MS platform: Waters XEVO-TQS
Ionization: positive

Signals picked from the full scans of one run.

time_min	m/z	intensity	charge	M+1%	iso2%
0.60	686.019	7.8e7	-	-	-
0.60	685.507	7.7e7	-	-	-
0.60	611.773	7.7e7	-	-	-
0.60	535.799	7.6e7	-	-	-
0.60	611.837	7.5e7	-	-	-
0.60	611.197	7.5e7	-	-	-
0.60	611.645	7.5e7	-	-	-
0.60	535.927	7.5e7	-	-	-
0.60	611.325	7.4e7	-	-	-
0.60	611.709	7.4e7	-	-	-
0.60	535.991	7.2e7	-	-	-
0.60	611.581	7.2e7	-	-	-
0.60	611.261	7.0e7	-	-	-
0.60	611.517	7.0e7	-	-	-
0.60	611.901	6.9e7	-	-	-
0.60	611.965	6.8e7	-	-	-
0.60	612.029	6.8e7	-	-	-
0.60	611.389	6.7e7	-	-	-
0.60	535.543	6.5e7	-	-	-
0.64	457.585	4.8e7	-	-	-
0.64	388.011	4.8e7	-	-	-
0.64	387.947	4.3e7	-	-	-
0.64	387.883	3.9e7	-	-	-
0.64	459.633	3.8e7	-	-	-
0.64	388.203	3.7e7	-	-	-
0.65	487.475	4.4e7	-	-	-
0.65	485.619	4.2e7	-	-	-
0.65	326.118	2.7e7	-	-	-
0.65	240.479	2.1e7	-	-	-
0.67	268.129	2.4e7	-	-	-
0.67	326.502	1.7e7	-	-	-
0.67	569.914	1.4e7	-	-	-
0.69	459.825	1.7e7	-	-	-
0.69	569.978	1.6e7	-	-	-
0.69	459.953	1.6e7	-	-	-
0.69	268.449	1.5e7	-	-	-
0.69	305.636	1.4e7	-	-	-
0.71	536.055	1.5e7	-	-	-
0.71	570.490	1.4e7	-	-	-
0.71	90.899	1.3e7	-	-	-
0.72	513.589	3.0e7	-	-	-
0.72	402.028	1.8e7	-	-	-
0.72	325.734	1.7e7	-	-	-
0.72	460.017	1.6e7	-	-	-
0.72	460.081	1.5e7	-	-	-
0.72	487.731	1.5e7	-	-	-
0.74	402.412	1.5e7	-	-	-
0.74	536.119	1.5e7	-	-	-
0.74	535.415	1.4e7	-	-	-
0.76	460.145	1.5e7	-	-	-
0.78	612.157	1.3e7	-	-	-
0.79	334.759	1.4e7	-	-	-
0.79	267.681	1.3e7	-	-	-
0.83	402.284	1.7e7	-	-	-
0.85	359.465	3.2e7	-	-	-
0.85	401.836	1.5e7	-	-	-
0.85	460.401	1.4e7	-	-	-
0.90	402.156	1.7e7	-	-	-
0.92	535.607	1.7e7	-	-	-
0.92	362.665	1.4e7	-	-	-
0.95	460.209	1.5e7	-	-	-
1.01	535.863	1.7e7	-	-	-
1.02	834.063	1.4e7	-	-	-
1.04	686.403	1.5e7	-	-	-
1.04	686.723	1.4e7	-	-	-
1.08	460.273	1.4e7	-	-	-
1.09	760.457	1.3e7	-	-	-
1.16	140.183	1.6e7	-	-	-
1.16	90.963	1.4e7	-	-	-
1.18	686.595	1.4e7	-	-	-
1.20	686.787	1.4e7	-	-	-
1.25	402.476	1.3e7	-	-	-
1.29	331.431	1.6e7	-	-	-
1.29	401.772	1.4e7	-	-	-
1.31	402.092	1.8e7	-	-	-
1.31	402.220	1.7e7	-	-	-
1.34	686.531	1.3e7	-	-	-
1.45	760.585	1.3e7	-	-	-
1.46	686.915	1.3e7	-	-	-
1.50	686.979	1.3e7	-	-	-
1.57	686.467	1.4e7	-	-	-
1.69	303.524	5.1e7	-	-	-
1.73	833.999	1.4e7	-	-	-
1.85	305.572	2.1e7	-	-	-
1.92	402.348	1.6e7	-	-	-
2.01	331.431	1.6e7	-	-	-
2.03	91.027	1.3e7	-	-	-
2.05	335.143	1.3e7	-	-	-
2.61	334.951	1.3e7	-	-	-
3.30	139.799	2.2e7	-	-	-
3.42	139.991	2.3e7	-	-	-
3.47	139.927	2.2e7	-	-	-
3.56	140.055	2.2e7	-	-	-
3.56	140.119	2.1e7	-	-	-
3.56	139.543	1.9e7	-	-	-
3.56	139.479	1.4e7	-	-	-
3.60	139.735	2.2e7	-	-	-
3.60	180.762	1.4e7	-	-	-
3.63	181.018	1.5e7	-	-	-
3.69	144.728	1.3e7	-	-	-
